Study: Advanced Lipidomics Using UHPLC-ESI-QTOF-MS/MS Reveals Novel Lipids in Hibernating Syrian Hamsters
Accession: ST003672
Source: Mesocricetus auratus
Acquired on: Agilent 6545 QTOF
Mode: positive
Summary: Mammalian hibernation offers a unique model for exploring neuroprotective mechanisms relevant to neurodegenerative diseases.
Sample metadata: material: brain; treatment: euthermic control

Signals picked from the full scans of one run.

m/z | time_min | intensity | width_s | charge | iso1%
920.684 | 9.88 | 1.1e3 | 14 | 1 | 59
845.510 | 9.88 | 1.1e3 | 10 | - | -
874.571 | 9.88 | 9.5e2 | 15 | 1 | 61
872.573 | 9.88 | 8.8e2 | 10 | - | -
978.539 | 9.88 | 8.2e2 | 13 | 1 | 73
688.523 | 9.90 | 1.3e3 | 26 | 1 | 61
424.338 | 9.90 | 9.2e2 | 18 | - | -
759.616 | 9.91 | 9.5e2 | 18 | - | -
178.124 | 9.93 | 1.1e3 | 51 | - | -
443.343 | 9.93 | 7.9e2 | 34 | - | -
780.596 | 9.95 | 4.2e3 | 13 | 1 | 49
816.665 | 9.95 | 1.7e3 | 20 | 1 | 51
794.507 | 9.95 | 1.1e3 | 11 | 1 | 58
740.603 | 9.96 | 1.3e3 | 11 | - | -
558.429 | 9.96 | 1.0e3 | 117 | 1 | 40
106.966 | 9.96 | 9.5e2 | 18 | - | -
726.543 | 9.98 | 5.3e3 | 11 | 1 | 54
772.525 | 9.98 | 2.6e3 | 12 | - | -
854.637 | 9.98 | 1.3e3 | 16 | 1 | 67
741.600 | 9.98 | 1.1e3 | 41 | - | -
596.591 | 10.00 | 1.7e3 | 22 | - | -
537.535 | 10.01 | 1.3e3 | 27 | - | -
112.095 | 10.01 | 1.2e3 | 111 | - | -
105.029 | 10.01 | 9.3e2 | 20 | - | -
938.509 | 10.01 | 7.7e2 | 18 | 1 | 58
550.628 | 10.03 | 3.8e3 | 19 | 1 | 44
190.942 | 10.03 | 1.1e3 | 16 | - | -
553.369 | 10.03 | 9.9e2 | 21 | - | -
836.539 | 10.03 | 9.5e2 | 43 | - | -
242.284 | 10.03 | 7.9e2 | 12 | - | -
198.993 | 10.03 | 7.9e2 | 14 | - | -
595.588 | 10.05 | 3.9e3 | 22 | - | -
976.464 | 10.05 | 1.6e3 | 13 | 1 | 62
871.523 | 10.05 | 1.2e3 | 14 | 1 | 46
857.508 | 10.05 | 8.0e2 | 17 | - | -
534.442 | 10.06 | 1.7e3 | 26 | - | -
830.506 | 10.06 | 1.4e3 | 12 | 1 | 58
539.398 | 10.06 | 9.7e2 | 16 | - | -
873.494 | 10.06 | 8.8e2 | 9 | - | -
148.097 | 10.08 | 4.3e3 | 100 | - | -
896.520 | 10.08 | 9.4e2 | 22 | - | -
870.519 | 10.09 | 2.5e3 | 11 | - | -
856.652 | 10.09 | 1.3e3 | 14 | - | -
1488.098 | 10.09 | 8.0e2 | 8 | 1 | 90
838.687 | 10.11 | 1.7e3 | 17 | 1 | 57
698.618 | 10.11 | 8.6e2 | 9 | - | -
934.700 | 10.11 | 7.7e2 | 15 | 1 | 74
806.638 | 10.14 | 5.3e3 | 24 | 1 | 51
737.553 | 10.14 | 3.5e3 | 13 | - | -
858.598 | 10.14 | 3.1e3 | 12 | 1 | 49
1512.098 | 10.14 | 2.7e3 | 10 | 1 | 99
880.652 | 10.14 | 1.9e3 | 11 | 1 | 61
760.528 | 10.14 | 1.4e3 | 11 | - | -
1534.080 | 10.14 | 1.3e3 | 10 | 1 | 101
782.508 | 10.14 | 1.1e3 | 15 | 1 | 54
175.119 | 10.14 | 7.7e2 | 44 | - | -
773.625 | 10.16 | 6.8e3 | 10 | - | -
738.546 | 10.16 | 5.2e3 | 12 | 1 | 50
552.535 | 10.16 | 2.8e3 | 9 | 1 | 46
574.515 | 10.16 | 2.6e3 | 10 | 1 | 45
799.629 | 10.16 | 1.7e3 | 9 | 1 | 47
910.509 | 10.16 | 1.5e3 | 17 | - | -
772.625 | 10.16 | 1.4e3 | 23 | - | -
1578.045 | 10.16 | 1.2e3 | 7 | 1 | 108
627.534 | 10.16 | 1.2e3 | 15 | 1 | 48
828.502 | 10.16 | 1.1e3 | 20 | - | -
226.134 | 10.16 | 8.3e2 | 78 | - | -
777.647 | 10.18 | 5.7e3 | 10 | 1 | 48
792.622 | 10.18 | 4.8e3 | 12 | 1 | 53
1580.060 | 10.18 | 2.6e3 | 8 | 1 | 97
430.292 | 10.18 | 1.9e3 | 15 | 1 | 37
920.515 | 10.18 | 1.3e3 | 17 | 1 | 49
784.582 | 10.18 | 1.2e3 | 20 | - | -
1556.061 | 10.18 | 9.9e2 | 9 | 1 | 107
238.093 | 10.18 | 8.0e2 | 112 | - | -
727.582 | 10.18 | 8.0e2 | 14 | - | -
1536.097 | 10.19 | 6.6e3 | 8 | 1 | 94
894.520 | 10.19 | 4.3e3 | 15 | 1 | 62
1558.079 | 10.19 | 2.9e3 | 8 | 1 | 108
1602.046 | 10.19 | 2.7e3 | 8 | 1 | 93
830.681 | 10.19 | 2.5e3 | 10 | 1 | 46
415.274 | 10.19 | 2.4e3 | 15 | - | -
798.540 | 10.19 | 2.0e3 | 12 | 1 | 55
534.524 | 10.19 | 1.8e3 | 10 | 1 | 47
714.543 | 10.19 | 1.5e3 | 17 | - | -
824.556 | 10.19 | 1.4e3 | 11 | 1 | 47
599.460 | 10.19 | 1.3e3 | 34 | - | -
1001.468 | 10.19 | 1.2e3 | 18 | - | -
858.666 | 10.19 | 8.3e2 | 12 | - | -
383.269 | 10.19 | 8.2e2 | 32 | - | -
761.530 | 10.19 | 8.0e2 | 7 | - | -
1207.282 | 10.19 | 7.9e2 | 8 | 2 | 141
870.476 | 10.19 | 7.7e2 | 16 | - | -
766.655 | 10.19 | 7.6e2 | 6 | - | -
423.336 | 10.21 | 6.9e3 | 16 | 1 | 27
457.321 | 10.21 | 5.4e3 | 14 | 1 | 30
806.508 | 10.21 | 3.8e3 | 8 | 1 | 49
437.352 | 10.21 | 2.8e3 | 16 | - | -
410.324 | 10.21 | 1.8e3 | 17 | - | -
897.498 | 10.21 | 1.2e3 | 17 | 1 | 50
236.128 | 10.21 | 9.2e2 | 97 | - | -
1268.826 | 10.21 | 8.6e2 | 4 | - | -
471.322 | 10.21 | 8.5e2 | 20 | - | -
792.671 | 10.23 | 7.3e3 | 13 | - | -
854.506 | 10.23 | 2.3e3 | 16 | 1 | 56
784.665 | 10.23 | 2.2e3 | 13 | 1 | 53
1006.741 | 10.23 | 1.8e3 | 9 | 1 | 66
759.635 | 10.23 | 1.3e3 | 25 | - | -
794.676 | 10.23 | 1.2e3 | 12 | - | -
816.621 | 10.23 | 9.4e2 | 4 | - | -
872.629 | 10.23 | 8.9e2 | 14 | - | -
864.623 | 10.23 | 8.8e2 | 17 | - | -
776.559 | 10.24 | 4.7e3 | 16 | 1 | 45
852.510 | 10.24 | 1.6e3 | 16 | - | -
830.634 | 10.24 | 1.2e3 | 13 | 1 | 54
872.674 | 10.24 | 9.7e2 | 11 | - | -
421.361 | 10.24 | 7.9e2 | 8 | - | -
992.517 | 10.24 | 7.8e2 | 19 | - | -
1578.225 | 10.24 | 7.6e2 | 8 | 1 | 106
890.638 | 10.26 | 6.4e3 | 12 | 1 | 55
934.602 | 10.26 | 6.1e3 | 13 | 1 | 53
767.603 | 10.26 | 2.3e3 | 10 | - | -
498.487 | 10.26 | 1.6e3 | 11 | 1 | 45
648.628 | 10.26 | 8.1e2 | 11 | - | -
568.565 | 10.26 | 7.5e2 | 5 | - | -
793.674 | 10.28 | 3.7e3 | 12 | - | -
1000.465 | 10.28 | 2.2e3 | 18 | - | -
774.542 | 10.28 | 1.8e3 | 21 | - | -
642.612 | 10.28 | 9.9e2 | 14 | - | -
515.347 | 10.28 | 8.7e2 | 34 | - | -
976.522 | 10.28 | 7.5e2 | 17 | - | -
814.623 | 10.29 | 1.6e3 | 20 | - | -
1016.604 | 10.29 | 1.4e3 | 12 | 1 | 61
842.636 | 10.29 | 1.1e3 | 11 | 1 | 59
625.606 | 10.29 | 9.0e2 | 15 | - | -
752.559 | 10.31 | 6.9e3 | 19 | - | -
962.695 | 10.31 | 1.1e3 | 9 | 1 | 67
777.626 | 10.33 | 1.5e3 | 10 | - | -
796.523 | 10.33 | 7.6e2 | 19 | - | -
624.603 | 10.34 | 1.8e3 | 14 | - | -
884.684 | 10.34 | 1.2e3 | 10 | 1 | 58
764.565 | 10.36 | 8.5e2 | 14 | - | -
228.178 | 10.36 | 8.1e2 | 101 | - | -
740.556 | 10.41 | 1.5e3 | 15 | 1 | 52
213.009 | 10.44 | 1.2e3 | 50 | - | -
143.125 | 10.44 | 8.5e2 | 80 | - | -
784.628 | 10.48 | 1.0e3 | 14 | - | -
162.113 | 10.48 | 1.0e3 | 49 | - | -
105.029 | 10.49 | 1.2e3 | 54 | - | -
367.270 | 10.49 | 8.0e2 | 56 | - | -
148.954 | 10.51 | 9.2e2 | 42 | - | -
309.227 | 10.51 | 8.2e2 | 101 | - | -
399.317 | 10.53 | 1.1e3 | 111 | - | -
818.600 | 10.53 | 8.7e2 | 12 | - | -
128.954 | 10.54 | 4.8e3 | 45 | - | -
198.993 | 10.54 | 1.1e3 | 43 | - | -
824.616 | 10.54 | 8.5e2 | 14 | 1 | 83
268.998 | 10.54 | 7.9e2 | 52 | - | -
190.941 | 10.58 | 2.3e3 | 37 | - | -
313.274 | 10.58 | 1.8e3 | 13 | - | -
551.503 | 10.58 | 1.4e3 | 12 | 1 | 49
789.619 | 10.59 | 2.4e3 | 13 | 1 | 53
810.644 | 10.59 | 9.3e2 | 9 | 1 | 49
802.675 | 10.61 | 3.1e3 | 12 | 1 | 53
824.658 | 10.61 | 1.2e3 | 12 | 1 | 51
100.076 | 10.61 | 9.4e2 | 108 | - | -
926.597 | 10.61 | 7.7e2 | 9 | 1 | 50
850.673 | 10.63 | 1.9e3 | 11 | 1 | 56
742.618 | 10.63 | 1.6e3 | 12 | 1 | 51
241.003 | 10.63 | 1.5e3 | 59 | - | -
828.692 | 10.64 | 4.6e3 | 12 | 1 | 52
764.600 | 10.64 | 2.1e3 | 12 | 1 | 43
188.968 | 10.64 | 1.1e3 | 36 | - | -
952.611 | 10.66 | 1.3e3 | 11 | 1 | 53
726.542 | 10.66 | 1.2e3 | 13 | 1 | 54
848.615 | 10.68 | 1.2e3 | 14 | - | -
164.925 | 10.68 | 1.1e3 | 34 | - | -
800.670 | 10.68 | 8.3e2 | 18 | 1 | 64
230.957 | 10.69 | 9.6e2 | 25 | - | -
285.229 | 10.71 | 3.3e3 | 105 | - | -
120.091 | 10.71 | 1.7e3 | 99 | - | -
511.397 | 10.71 | 1.5e3 | 118 | - | -
165.055 | 10.71 | 8.6e2 | 98 | - | -
164.128 | 10.73 | 1.6e3 | 107 | - | -
106.966 | 10.73 | 1.5e3 | 41 | - | -
636.603 | 10.74 | 4.0e3 | 13 | 1 | 44
878.584 | 10.74 | 1.0e3 | 15 | 1 | 47
384.295 | 10.76 | 1.1e3 | 115 | - | -
766.571 | 10.76 | 1.1e3 | 16 | 1 | 51
498.487 | 10.76 | 1.0e3 | 11 | - | -
578.550 | 10.76 | 9.8e2 | 14 | 1 | 37
287.208 | 10.76 | 9.8e2 | 75 | - | -
796.582 | 10.78 | 4.4e3 | 17 | 1 | 52
796.523 | 10.79 | 5.6e3 | 12 | 1 | 47
698.509 | 10.79 | 1.1e3 | 12 | 1 | 57
178.126 | 10.79 | 9.1e2 | 6 | - | -
742.572 | 10.81 | 1.9e3 | 17 | 1 | 56
633.581 | 10.81 | 1.1e3 | 12 | 1 | 41
878.525 | 10.83 | 1.4e3 | 12 | 1 | 45
676.527 | 10.84 | 4.8e3 | 12 | 1 | 41
811.614 | 10.84 | 1.6e3 | 18 | - | -
984.470 | 10.84 | 8.7e2 | 13 | 1 | 84
339.289 | 10.88 | 1.2e3 | 20 | - | -
254.138 | 10.88 | 8.7e2 | 84 | - | -
810.610 | 10.89 | 3.3e3 | 18 | - | -
102.092 | 10.89 | 8.8e2 | 27 | - | -
194.118 | 10.91 | 5.3e3 | 112 | - | -
398.312 | 10.93 | 3.6e3 | 118 | - | -
802.636 | 10.93 | 1.5e3 | 30 | 1 | 61
795.538 | 10.93 | 1.4e3 | 17 | - | -
577.518 | 10.93 | 1.2e3 | 15 | 1 | 49
595.530 | 10.93 | 1.0e3 | 17 | - | -
928.519 | 10.93 | 1.0e3 | 12 | - | -
938.694 | 10.93 | 9.6e2 | 12 | 1 | 54
914.695 | 10.93 | 7.7e2 | 11 | 1 | 57
778.641 | 10.94 | 4.3e3 | 13 | 1 | 47
862.512 | 10.94 | 1.5e3 | 12 | 1 | 52
1090.471 | 10.94 | 7.7e2 | 14 | 1 | 59
902.525 | 10.96 | 3.7e3 | 12 | 1 | 50
1008.469 | 10.96 | 2.1e3 | 12 | 1 | 67
1552.106 | 10.96 | 9.9e2 | 9 | 1 | 100
860.518 | 10.96 | 9.1e2 | 10 | 1 | 61
814.680 | 10.98 | 1.4e3 | 8 | - | -
905.502 | 10.98 | 1.0e3 | 13 | - | -
814.516 | 10.98 | 9.3e2 | 13 | 1 | 57
918.512 | 10.98 | 7.9e2 | 14 | 1 | 67
176.139 | 10.99 | 8.8e2 | 81 | - | -
858.597 | 11.01 | 1.7e3 | 13 | 1 | 58
658.511 | 11.01 | 1.2e3 | 222 | - | -
872.674 | 11.01 | 8.1e2 | 21 | - | -
813.620 | 11.03 | 6.7e3 | 17 | 1 | 31
870.669 | 11.03 | 4.7e3 | 15 | - | -
796.664 | 11.03 | 9.7e2 | 13 | 1 | 72
131.162 | 11.03 | 8.2e2 | 45 | - | -
894.669 | 11.04 | 6.7e3 | 14 | 1 | 57
859.672 | 11.04 | 1.5e3 | 16 | - | -
152.107 | 11.04 | 8.6e2 | 85 | - | -
150.113 | 11.06 | 2.0e3 | 112 | - | -
679.470 | 11.06 | 1.3e3 | 14 | 1 | 69
699.566 | 11.08 | 5.7e3 | 12 | 1 | 49
178.128 | 11.08 | 8.7e2 | 13 | - | -
1010.482 | 11.08 | 8.3e2 | 17 | 1 | 68
658.539 | 11.09 | 5.2e3 | 13 | 1 | 50
663.495 | 11.09 | 5.2e3 | 12 | 1 | 51
828.659 | 11.09 | 4.4e3 | 13 | 1 | 54
871.672 | 11.09 | 2.7e3 | 17 | - | -
858.669 | 11.09 | 2.5e3 | 15 | - | -
792.584 | 11.09 | 1.3e3 | 10 | 1 | 56
608.608 | 11.09 | 1.1e3 | 32 | - | -
854.505 | 11.09 | 9.4e2 | 9 | - | -
864.527 | 11.09 | 8.2e2 | 11 | - | -
398.233 | 11.09 | 7.6e2 | 28 | - | -
800.617 | 11.11 | 6.9e3 | 17 | 1 | 54
822.537 | 11.11 | 6.3e3 | 14 | 1 | 52
732.553 | 11.11 | 4.0e3 | 12 | 1 | 47
786.681 | 11.11 | 2.3e3 | 8 | 1 | 52
563.464 | 11.11 | 8.9e2 | 13 | - | -
834.678 | 11.13 | 6.4e3 | 9 | 1 | 57
904.538 | 11.13 | 1.4e3 | 15 | 1 | 56
463.316 | 11.13 | 1.1e3 | 91 | - | -
784.564 | 11.13 | 9.9e2 | 13 | - | -
828.510 | 11.14 | 3.2e3 | 11 | 1 | 49
936.617 | 11.14 | 3.2e3 | 9 | 1 | 55
892.654 | 11.14 | 3.1e3 | 9 | 1 | 58
401.348 | 11.14 | 1.5e3 | 37 | - | -
934.454 | 11.14 | 1.4e3 | 11 | 1 | 47
850.591 | 11.14 | 1.4e3 | 15 | 1 | 52
862.631 | 11.14 | 1.2e3 | 17 | 1 | 62
456.285 | 11.14 | 1.2e3 | 59 | 1 | 46
790.607 | 11.14 | 1.1e3 | 7 | 1 | 57
1018.620 | 11.14 | 9.5e2 | 6 | - | -
844.500 | 11.14 | 9.1e2 | 10 | - | -
786.499 | 11.14 | 9.1e2 | 8 | - | -
831.485 | 11.14 | 8.7e2 | 11 | - | -
926.506 | 11.14 | 8.0e2 | 8 | - | -
740.497 | 11.14 | 8.0e2 | 9 | - | -
805.580 | 11.16 | 6.9e3 | 11 | 1 | 52
824.617 | 11.16 | 2.8e3 | 10 | 1 | 58
788.496 | 11.16 | 1.3e3 | 11 | - | -
804.576 | 11.16 | 1.2e3 | 21 | - | -
403.233 | 11.16 | 1.2e3 | 74 | - | -
1404.076 | 11.16 | 9.0e2 | 7 | 1 | 89
521.454 | 11.16 | 7.7e2 | 6 | - | -
882.669 | 11.18 | 1.8e3 | 11 | 1 | 52
372.323 | 11.18 | 8.5e2 | 30 | - | -
920.683 | 11.18 | 7.7e2 | 13 | - | -
841.650 | 11.19 | 7.1e3 | 13 | 1 | 52
461.286 | 11.19 | 1.7e3 | 51 | - | -
419.275 | 11.19 | 9.6e2 | 30 | - | -
515.348 | 11.19 | 8.4e2 | 25 | - | -
912.679 | 11.21 | 3.5e3 | 9 | 1 | 47
852.572 | 11.21 | 1.1e3 | 5 | 1 | 56
443.345 | 11.21 | 1.0e3 | 32 | - | -
898.597 | 11.21 | 8.7e2 | 5 | - | -
793.558 | 11.21 | 8.2e2 | 13 | - | -
876.613 | 11.23 | 4.4e3 | 8 | 1 | 54
610.577 | 11.23 | 2.6e3 | 10 | 1 | 43
828.624 | 11.23 | 1.7e3 | 7 | 1 | 56
892.608 | 11.23 | 1.4e3 | 6 | 1 | 59
554.533 | 11.23 | 9.8e2 | 23 | - | -
427.388 | 11.23 | 9.0e2 | 37 | - | -
700.634 | 11.23 | 8.7e2 | 6 | - | -
443.305 | 11.24 | 7.0e3 | 25 | 1 | 28
429.289 | 11.24 | 6.3e3 | 25 | 1 | 34
838.534 | 11.24 | 5.5e3 | 7 | 1 | 61
437.351 | 11.24 | 3.3e3 | 23 | - | -
592.566 | 11.24 | 2.6e3 | 7 | 1 | 41
415.274 | 11.24 | 2.2e3 | 24 | - | -
1566.229 | 11.24 | 2.1e3 | 6 | 1 | 100
388.317 | 11.24 | 1.3e3 | 58 | - | -
920.536 | 11.24 | 1.3e3 | 6 | 1 | 68
167.154 | 11.24 | 1.2e3 | 112 | - | -
843.657 | 11.24 | 1.1e3 | 13 | - | -
585.479 | 11.24 | 9.6e2 | 27 | - | -
242.284 | 11.24 | 9.3e2 | 18 | - | -
234.185 | 11.24 | 8.8e2 | 57 | - | -
936.527 | 11.24 | 8.6e2 | 9 | - | -
740.558 | 11.24 | 8.3e2 | 10 | - | -
477.368 | 11.24 | 8.3e2 | 37 | - | -
743.616 | 11.24 | 7.8e2 | 26 | - | -
559.431 | 11.24 | 7.8e2 | 25 | - | -
457.320 | 11.26 | 5.1e3 | 24 | 1 | 31
343.296 | 11.26 | 2.2e3 | 47 | 1 | 29
758.569 | 11.26 | 1.9e3 | 11 | 1 | 55
689.516 | 11.26 | 1.1e3 | 15 | 1 | 51
880.522 | 11.26 | 1.0e3 | 12 | - | -
1522.124 | 11.26 | 9.7e2 | 4 | - | -
861.618 | 11.26 | 9.2e2 | 6 | - | -
879.589 | 11.26 | 8.6e2 | 10 | - | -
818.638 | 11.28 | 4.1e3 | 16 | 1 | 52
1592.247 | 11.28 | 3.8e3 | 5 | 1 | 115
854.525 | 11.28 | 3.8e3 | 12 | 1 | 48
902.629 | 11.28 | 3.4e3 | 8 | 1 | 57
769.627 | 11.28 | 3.3e3 | 13 | - | -
725.583 | 11.28 | 2.3e3 | 7 | 1 | 58
684.557 | 11.28 | 2.2e3 | 8 | 1 | 61
842.595 | 11.28 | 1.9e3 | 22 | 1 | 44
814.513 | 11.28 | 1.3e3 | 8 | - | -
960.469 | 11.28 | 1.2e3 | 11 | 1 | 52
741.597 | 11.28 | 1.2e3 | 21 | - | -
870.519 | 11.28 | 1.2e3 | 11 | 1 | 60
666.637 | 11.28 | 1.1e3 | 15 | - | -
399.355 | 11.28 | 1.1e3 | 45 | - | -
429.376 | 11.28 | 1.1e3 | 44 | - | -
918.624 | 11.28 | 1.0e3 | 6 | - | -
1500.176 | 11.28 | 9.4e2 | 4 | 1 | 90
793.624 | 11.28 | 9.3e2 | 9 | - | -
400.346 | 11.28 | 9.0e2 | 34 | - | -
1618.263 | 11.29 | 4.1e3 | 5 | 1 | 93
636.592 | 11.29 | 3.7e3 | 7 | 1 | 45
618.580 | 11.29 | 3.1e3 | 7 | 1 | 51
1548.174 | 11.29 | 1.2e3 | 4 | - | -
1526.194 | 11.29 | 1.2e3 | 5 | 1 | 105
196.181 | 11.29 | 1.1e3 | 41 | - | -
952.523 | 11.29 | 1.1e3 | 7 | - | -
421.361 | 11.29 | 9.0e2 | 34 | - | -
587.539 | 11.29 | 8.6e2 | 7 | - | -
465.388 | 11.29 | 8.0e2 | 10 | - | -
1456.108 | 11.31 | 4.5e3 | 6 | 1 | 85
766.516 | 11.31 | 2.1e3 | 9 | 1 | 57
1478.090 | 11.31 | 1.8e3 | 7 | 1 | 109
1500.073 | 11.31 | 1.5e3 | 6 | 1 | 97
857.502 | 11.31 | 1.5e3 | 11 | - | -
584.526 | 11.31 | 1.3e3 | 7 | - | -
1522.055 | 11.31 | 1.3e3 | 7 | 1 | 92
824.696 | 11.31 | 1.3e3 | 6 | 1 | 54
1480.107 | 11.33 | 5.7e3 | 6 | 1 | 89
705.562 | 11.33 | 4.7e3 | 10 | 1 | 24
1502.087 | 11.33 | 3.3e3 | 6 | 1 | 73
1524.070 | 11.33 | 2.7e3 | 6 | 1 | 80
790.513 | 11.33 | 2.2e3 | 5 | 1 | 52
1546.058 | 11.33 | 1.4e3 | 5 | 1 | 116
727.544 | 11.33 | 1.4e3 | 10 | - | -
782.570 | 11.34 | 2.9e3 | 8 | - | -
711.661 | 11.34 | 2.4e3 | 7 | 1 | 51
692.666 | 11.34 | 1.4e3 | 6 | - | -
739.692 | 11.34 | 1.3e3 | 6 | - | -
713.674 | 11.34 | 1.3e3 | 5 | - | -
699.659 | 11.34 | 1.2e3 | 4 | - | -
530.530 | 11.34 | 1.2e3 | 4 | - | -
639.636 | 11.34 | 1.2e3 | 5 | - | -
894.518 | 11.34 | 1.0e3 | 8 | - | -
787.554 | 11.34 | 1.0e3 | 11 | - | -
791.661 | 11.34 | 8.5e2 | 6 | - | -
645.497 | 11.34 | 7.5e2 | 30 | - | -
878.526 | 11.36 | 3.0e3 | 8 | 1 | 50
725.677 | 11.36 | 2.9e3 | 7 | 1 | 47
611.605 | 11.36 | 1.5e3 | 6 | - | -
285.335 | 11.36 | 9.5e2 | 28 | - | -
670.536 | 11.38 | 2.5e3 | 7 | 1 | 52
802.685 | 11.38 | 1.5e3 | 6 | - | -
686.534 | 11.38 | 1.3e3 | 5 | - | -
854.670 | 11.38 | 1.1e3 | 7 | - | -
172.115 | 11.38 | 9.2e2 | 30 | - | -
428.376 | 11.38 | 8.9e2 | 35 | - | -
984.470 | 11.38 | 7.7e2 | 5 | - | -
430.389 | 11.39 | 4.8e3 | 430 | - | -
675.567 | 11.39 | 4.4e3 | 6 | 1 | 46
1205.038 | 11.39 | 3.0e3 | 4 | 1 | 77
599.502 | 11.39 | 2.1e3 | 6 | - | -
